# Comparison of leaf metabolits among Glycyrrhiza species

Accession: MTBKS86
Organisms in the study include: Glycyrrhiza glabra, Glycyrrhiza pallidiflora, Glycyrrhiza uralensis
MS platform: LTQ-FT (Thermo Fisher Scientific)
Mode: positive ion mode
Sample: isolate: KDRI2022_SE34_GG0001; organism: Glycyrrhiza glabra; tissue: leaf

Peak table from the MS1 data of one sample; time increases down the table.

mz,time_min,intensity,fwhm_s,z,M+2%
505.207,40.15,5.0e4,8,-,-
1243.605,40.15,4.8e4,6,1,-
622.306,40.15,3.4e4,8,2,-
462.249,40.15,2.9e4,6,-,-
487.254,40.15,2.7e4,6,-,-
1045.559,40.17,6.3e4,10,1,-
351.251,40.19,5.2e4,11,-,-
339.159,40.19,5.0e4,6,-,-
927.496,40.21,1.1e5,15,1,18
235.181,40.21,9.3e4,36,1,-
379.152,40.21,6.8e4,6,-,-
380.032,40.21,4.5e4,12,-,-
309.998,40.21,4.4e4,13,-,-
339.159,40.24,1.0e5,7,-,-
374.187,40.24,5.9e4,9,1,-
585.212,40.24,4.8e4,9,1,-
377.042,40.24,3.2e4,22,-,-
1083.610,40.27,1.4e5,8,1,-
1078.654,40.27,1.1e5,7,1,-
553.278,40.27,1.1e5,10,1,-
513.288,40.27,1.1e5,10,1,-
495.296,40.27,9.0e4,7,1,-
548.323,40.27,6.5e4,10,1,-
386.131,40.27,5.9e4,7,-,-
1125.686,40.27,4.9e4,40,1,-
404.207,40.27,4.2e4,11,-,-
1139.591,40.27,4.1e4,8,1,-
351.245,40.27,4.1e4,10,1,-
276.649,40.27,2.9e4,13,-,-
1025.607,40.27,2.8e4,7,-,-
274.172,40.27,2.5e4,8,-,-
369.097,40.29,1.2e5,10,-,-
897.429,40.29,3.0e4,9,-,-
501.176,40.32,9.2e4,10,1,-
367.118,40.32,5.5e4,10,-,-
409.162,40.32,4.9e4,10,1,-
441.191,40.35,5.3e4,7,-,-
423.180,40.35,3.1e4,7,-,-
968.508,40.35,2.9e4,14,-,-
399.097,40.39,4.8e4,8,1,-
535.218,40.39,2.6e4,7,-,-
235.181,40.41,1.1e5,25,1,-
1015.548,40.41,9.0e4,9,1,21
339.123,40.41,3.2e4,6,-,-
1057.557,40.41,3.2e4,17,1,-
1037.530,40.41,2.6e4,6,-,-
810.918,40.43,9.4e4,67,-,-
1052.601,40.43,4.4e4,20,1,-
367.209,40.43,3.3e4,13,-,-
1069.559,40.46,2.9e4,8,1,-
235.181,40.48,8.9e4,7,1,-
308.001,40.48,5.3e4,8,-,-
825.428,40.48,4.0e4,11,1,-
791.232,40.53,8.5e4,8,1,-
786.277,40.53,6.6e4,7,1,-
993.403,40.53,6.3e4,8,1,21
769.236,40.53,5.2e4,7,1,-
769.211,40.53,4.3e4,8,1,-
367.109,40.53,3.0e4,8,-,-
791.191,40.53,2.9e4,7,-,-
783.230,40.55,3.6e4,7,1,-
1124.683,40.57,1.1e5,43,-,-
567.278,40.57,7.2e4,9,1,-
562.323,40.57,4.2e4,8,-,-
377.042,40.57,3.5e4,21,-,-
758.318,40.57,3.2e4,7,-,-
298.151,40.57,2.9e4,5,-,-
373.128,40.57,2.6e4,13,-,-
374.196,40.63,7.0e4,14,-,-
811.449,40.63,5.6e4,10,1,-
297.143,40.63,5.4e4,9,-,-
297.146,40.63,4.2e4,9,-,-
357.161,40.63,4.0e4,9,-,-
511.290,40.66,1.3e5,9,1,-
1115.599,40.66,1.1e5,7,-,-
885.465,40.66,7.3e4,8,-,-
431.228,40.66,4.0e4,7,-,-
1227.611,40.66,3.4e4,7,-,-
688.391,40.66,3.3e4,14,1,-
653.353,40.66,3.0e4,12,1,-
357.167,40.66,2.9e4,12,-,-
569.272,40.69,1.4e5,11,1,-
693.346,40.69,5.5e4,14,1,-
423.181,40.69,3.4e4,7,-,-
351.253,40.69,3.4e4,7,-,-
284.641,40.69,3.3e4,7,-,-
282.170,40.69,3.1e4,9,-,-
441.191,40.72,9.8e4,7,1,-
825.444,40.72,9.1e4,7,1,-
308.001,40.72,5.6e4,17,-,-
843.406,40.72,4.0e4,5,-,-
483.221,40.72,3.4e4,10,-,-
913.462,40.75,6.4e4,9,1,-
913.496,40.75,5.3e4,12,1,-
860.481,40.75,5.3e4,6,-,-
930.544,40.75,4.9e4,8,1,-
404.207,40.75,4.2e4,9,-,-
670.338,40.77,1.1e5,7,1,-
935.499,40.77,8.1e4,8,1,-
316.156,40.77,7.4e4,8,-,-
805.362,40.77,5.5e4,10,2,-
653.283,40.77,4.2e4,8,-,-
259.092,40.77,3.0e4,8,-,-
675.294,40.77,2.9e4,5,-,-
357.125,40.77,2.8e4,22,-,-
259.097,40.79,8.7e4,8,-,-
646.338,40.79,3.8e4,8,1,-
648.285,40.82,6.7e4,10,2,-
546.328,40.84,8.0e4,10,1,-
665.390,40.84,5.4e4,11,-,-
458.253,40.84,4.1e4,5,-,-
491.209,40.84,2.8e4,9,2,-
349.237,40.84,2.7e4,6,-,-
711.353,40.84,2.7e4,9,1,-
358.137,40.84,2.6e4,15,-,-
301.064,40.86,8.5e4,8,1,-
944.559,40.86,8.3e4,8,1,-
380.032,40.86,5.0e4,40,-,-
301.068,40.86,4.5e4,8,-,-
949.514,40.86,4.5e4,9,1,-
357.133,40.88,1.0e5,18,1,-
941.512,40.88,5.4e4,14,-,-
653.275,40.90,9.7e4,9,1,-
458.254,40.90,8.2e4,8,1,-
308.001,40.90,5.8e4,19,-,-
925.479,40.90,5.2e4,14,-,-
339.123,40.90,5.1e4,13,-,-
423.217,40.90,2.9e4,8,-,-
474.249,40.90,2.8e4,12,-,-
565.342,40.90,2.7e4,8,-,-
463.210,40.93,8.8e4,9,1,-
371.186,40.93,8.7e4,8,-,-
1084.571,40.93,6.3e4,9,1,-
1089.526,40.93,3.6e4,8,1,-
388.212,40.93,3.2e4,8,-,-
552.330,40.93,2.9e4,6,-,-
399.144,40.93,2.9e4,7,-,-
281.081,40.95,1.1e5,10,1,-
610.285,40.95,9.0e4,67,-,-
609.256,40.95,4.0e4,59,1,-
281.075,40.95,3.1e4,8,-,-
527.204,40.95,2.9e4,10,-,-
587.249,40.97,6.7e4,14,1,-
522.249,40.97,6.4e4,7,1,-
793.436,40.97,4.9e4,16,-,-
920.524,40.97,4.9e4,14,1,-
309.998,40.97,4.3e4,10,-,-
505.222,40.97,3.8e4,7,-,-
609.231,40.97,3.4e4,10,1,-
795.418,40.97,3.0e4,7,-,-
609.271,40.97,2.9e4,65,-,-
376.035,40.97,2.8e4,39,-,-
926.482,40.97,2.7e4,11,-,-
235.179,41.00,4.2e4,24,1,-
693.235,41.02,1.4e5,7,1,-
441.191,41.02,5.6e4,8,-,-
551.146,41.02,3.7e4,8,2,-
371.176,41.02,3.5e4,18,1,-
693.201,41.02,2.5e4,5,-,-
709.230,41.04,6.0e4,8,-,-
388.212,41.04,4.0e4,11,-,-
897.487,41.04,3.4e4,9,1,-
788.481,41.04,3.2e4,16,1,-
397.202,41.06,8.8e4,8,-,-
957.508,41.06,5.8e4,11,1,15
747.177,41.06,2.6e4,8,-,-
399.217,41.11,1.3e5,6,-,-
709.342,41.11,4.4e4,11,1,-
416.243,41.11,3.5e4,5,-,-
704.387,41.11,3.4e4,11,1,-
797.471,41.11,3.2e4,7,-,-
1083.540,41.13,8.8e4,9,1,-
936.519,41.13,7.5e4,8,1,-
941.474,41.13,5.0e4,9,1,-
387.144,41.13,3.7e4,11,-,-
377.042,41.13,3.3e4,39,-,-
571.182,41.13,3.2e4,8,-,-
377.175,41.13,2.9e4,10,-,-
573.197,41.16,1.1e5,10,1,-
235.177,41.16,5.1e4,26,-,-
811.410,41.16,4.3e4,9,-,-
357.133,41.16,3.9e4,11,-,-
851.405,41.16,3.7e4,10,-,-
846.450,41.16,3.4e4,7,-,-
1069.529,41.20,1.4e5,19,1,15
1069.484,41.20,1.2e5,19,1,20
235.181,41.20,1.0e5,15,1,-
308.001,41.20,6.9e4,31,-,-
309.998,41.20,5.2e4,29,-,-
1070.061,41.20,5.1e4,7,-,-
534.760,41.23,4.2e4,18,2,-
378.025,41.23,3.7e4,15,-,-
339.159,41.25,4.9e4,4,1,-
310.152,41.25,3.3e4,4,-,-
534.779,41.27,5.6e4,18,2,-
721.338,41.27,4.2e4,10,1,-
761.448,41.27,3.0e4,18,1,-
923.501,41.30,3.7e4,19,1,-
747.426,41.32,1.2e5,9,1,-
365.207,41.32,1.1e5,12,-,-
413.232,41.32,1.0e5,6,1,-
297.149,41.32,8.1e4,9,1,-
309.142,41.32,5.4e4,10,1,-
395.211,41.32,4.8e4,10,1,-
747.413,41.32,3.2e4,8,-,-
309.146,41.32,2.9e4,12,-,-
747.389,41.32,2.9e4,8,-,-
765.437,41.34,1.2e5,9,1,-
777.437,41.34,1.1e5,8,1,-
384.230,41.34,8.7e4,10,-,-
729.415,41.34,3.9e4,6,-,-
255.102,41.34,3.4e4,9,-,-
782.464,41.36,9.2e4,14,1,20
812.475,41.36,2.5e4,10,-,-
1091.542,41.38,8.0e4,25,1,27
430.259,41.38,3.3e4,12,-,-
400.237,41.38,2.6e4,16,1,-
943.528,41.40,6.5e4,9,1,-
413.123,41.40,5.2e4,8,-,-
315.159,41.40,4.8e4,9,-,-
416.171,41.40,3.2e4,8,-,-
353.102,41.45,8.0e4,9,1,-
377.042,41.45,3.1e4,14,-,-
357.130,41.47,1.2e5,9,1,20
1055.543,41.47,3.3e4,11,-,-
411.217,41.47,3.2e4,9,-,-
1025.567,41.47,2.8e4,11,1,-
301.072,41.49,4.4e4,5,-,-
774.465,41.54,6.8e4,11,-,-
957.468,41.54,6.0e4,15,1,-
1020.611,41.54,2.6e4,11,1,-
779.420,41.56,9.1e4,11,1,-
952.513,41.56,6.0e4,15,1,-
1041.562,41.56,5.7e4,22,-,-
810.918,41.56,5.6e4,39,-,-
381.206,41.56,3.7e4,6,-,-
609.256,41.56,3.6e4,46,-,-
1083.540,41.59,4.2e4,11,1,-
365.230,41.59,4.1e4,7,-,-
566.354,41.59,3.6e4,8,-,-
1036.607,41.61,5.5e4,21,1,-
359.149,41.61,4.0e4,7,-,-
441.191,41.63,7.7e4,7,-,-
375.199,41.63,6.2e4,5,-,-
490.280,41.63,5.4e4,10,-,-
772.407,41.63,3.1e4,16,-,-
495.236,41.65,9.9e4,8,1,-
593.288,41.65,5.5e4,26,-,-
380.032,41.65,4.5e4,14,-,-
379.152,41.65,2.9e4,10,-,-
259.096,41.65,2.9e4,8,-,-
374.187,41.68,1.1e5,14,1,-
416.207,41.68,7.4e4,12,-,-
737.333,41.68,6.4e4,10,1,-
655.291,41.68,4.7e4,10,1,-
1042.566,41.68,3.4e4,21,1,-
411.217,41.68,2.6e4,7,-,-
339.159,41.70,7.4e4,8,1,-
259.097,41.70,3.7e4,14,-,-
732.307,41.70,3.1e4,11,2,-
695.322,41.70,3.1e4,8,-,-
425.233,41.72,7.0e4,7,1,-
730.346,41.72,5.9e4,7,1,-
554.225,41.72,4.9e4,10,2,-
301.107,41.72,3.7e4,7,-,-
735.315,41.75,1.1e5,14,1,-
730.324,41.75,8.9e4,11,1,-
397.201,41.75,8.6e4,10,1,-
374.201,41.75,6.0e4,11,-,-
359.149,41.75,5.9e4,10,1,-
329.139,41.75,3.8e4,7,-,-
713.333,41.75,3.4e4,11,-,-
315.159,41.75,3.3e4,7,-,-
593.252,41.77,9.4e4,48,-,-
374.192,41.77,5.6e4,12,-,-
965.445,41.77,4.9e4,14,1,-
309.998,41.77,4.7e4,43,-,-
669.270,41.77,2.7e4,14,-,-
653.275,41.79,8.5e4,8,1,-
779.420,41.79,8.0e4,12,-,-
399.217,41.79,5.0e4,18,-,-
355.154,41.79,4.7e4,7,-,-
699.281,41.79,3.5e4,18,1,-
1071.567,41.79,2.8e4,8,-,-
779.380,41.79,2.6e4,10,1,-
458.254,41.81,6.2e4,16,1,-
463.209,41.81,4.4e4,18,-,-
315.159,41.81,3.3e4,8,-,-
337.107,41.81,3.3e4,12,-,-
811.446,41.81,3.3e4,11,1,-
365.230,41.81,2.8e4,7,-,-
441.191,41.84,6.8e4,7,1,-
423.217,41.84,2.8e4,11,-,-
621.321,41.86,2.8e4,7,-,-
299.158,41.88,9.1e4,9,1,-
299.162,41.88,7.7e4,8,-,-
786.423,41.88,7.5e4,8,1,-
842.485,41.90,1.4e5,7,1,-
416.243,41.90,1.3e5,8,1,-
828.470,41.90,7.4e4,7,1,-
693.347,41.90,6.8e4,9,1,-
688.392,41.90,6.0e4,9,1,-
413.221,41.90,5.2e4,7,1,-
441.191,41.90,5.0e4,5,1,-
847.441,41.90,3.8e4,5,-,-
842.467,41.90,3.4e4,7,-,-
842.439,41.90,3.0e4,7,-,-
399.217,41.93,8.6e4,12,1,-
385.128,41.93,8.2e4,9,1,-
810.416,41.93,7.9e4,11,1,-
493.220,41.93,7.4e4,8,-,-
395.211,41.93,5.6e4,9,1,-
879.509,41.93,4.7e4,12,1,-
1125.685,41.93,4.6e4,38,-,-
594.256,41.93,4.2e4,50,1,-
413.228,41.93,3.6e4,8,-,-
430.246,41.93,3.6e4,7,-,-
488.265,41.93,2.9e4,8,-,-
1052.602,41.93,2.8e4,12,1,-
357.130,41.93,2.7e4,10,-,-
353.099,41.95,1.3e5,8,1,28
795.416,41.95,8.6e4,8,1,-
380.032,41.95,4.9e4,14,-,-
874.554,41.95,3.9e4,10,1,-
357.125,41.95,3.9e4,11,1,-
335.091,41.95,3.5e4,5,-,-
283.060,41.95,2.8e4,10,-,-
790.460,41.97,7.3e4,10,1,-
308.002,41.97,4.6e4,10,-,-
709.374,41.97,4.5e4,7,-,-
365.211,41.99,8.2e4,11,1,-
299.165,41.99,4.6e4,5,-,-
1061.531,41.99,4.4e4,13,1,-
439.176,41.99,2.6e4,8,-,-
383.222,42.02,1.4e5,10,1,-
421.162,42.02,1.3e5,10,1,-
1039.477,42.02,6.7e4,12,1,19
429.225,42.02,3.6e4,12,-,-
421.150,42.02,2.6e4,10,-,-
1040.051,42.04,8.5e4,8,-,-
381.170,42.04,8.1e4,7,1,-
416.195,42.04,6.3e4,8,-,-
339.159,42.04,5.2e4,16,1,-
416.202,42.04,5.1e4,8,-,-
235.179,42.04,3.4e4,46,-,-
446.253,42.04,3.1e4,7,-,-
353.268,42.04,2.8e4,6,-,-
519.775,42.04,2.5e4,12,2,-
659.364,42.08,1.2e5,9,1,-
677.344,42.08,5.5e4,9,1,-
371.184,42.08,2.9e4,16,-,-
515.322,42.08,2.6e4,9,-,-
694.370,42.11,1.1e5,10,1,-
446.254,42.11,1.0e5,5,-,-
301.107,42.11,9.4e4,8,-,-
694.389,42.11,8.8e4,10,1,-
677.365,42.11,6.3e4,12,-,-
1053.565,42.11,4.8e4,12,1,-
360.152,42.11,4.8e4,5,-,-
429.215,42.11,3.7e4,8,-,-
353.174,42.11,3.7e4,5,-,-
1370.769,42.11,3.6e4,8,1,-
699.324,42.14,1.2e5,10,1,-
247.097,42.14,9.4e4,6,-,-
699.345,42.14,8.3e4,11,1,-
1070.591,42.14,6.8e4,9,1,-
341.174,42.14,4.4e4,8,-,-
247.092,42.14,2.8e4,8,-,-
297.149,42.14,2.6e4,13,-,-
247.095,42.14,2.6e4,5,-,-
371.186,42.17,1.1e5,10,1,-
273.107,42.17,1.1e5,12,1,-
353.175,42.17,8.8e4,4,-,-
359.140,42.17,7.3e4,10,1,-
273.110,42.17,6.0e4,14,-,-
359.146,42.17,5.4e4,9,-,-
315.152,42.17,5.2e4,9,-,-
667.327,42.17,4.8e4,7,-,-
340.663,42.17,3.9e4,4,-,-
698.357,42.17,3.7e4,10,-,-
1075.547,42.17,3.1e4,10,1,-
339.122,42.17,3.0e4,9,-,-
340.672,42.17,3.0e4,7,-,-
315.156,42.17,3.0e4,10,-,-
349.669,42.17,2.9e4,10,-,-
303.086,42.17,2.6e4,10,-,-
260.099,42.17,2.5e4,9,-,-
397.227,42.19,7.7e4,8,1,-
261.112,42.19,7.0e4,9,-,-
657.343,42.19,5.6e4,11,1,22
698.338,42.19,4.5e4,10,-,-
1009.511,42.19,4.4e4,7,1,-
703.325,42.19,4.1e4,8,1,-
399.133,42.23,8.6e4,6,1,-
674.370,42.23,8.1e4,12,1,-
383.111,42.23,3.2e4,8,-,-
827.441,42.23,2.8e4,29,-,-
241.086,42.23,2.8e4,13,-,-
330.182,42.25,7.4e4,9,-,-
259.099,42.25,7.2e4,9,1,-
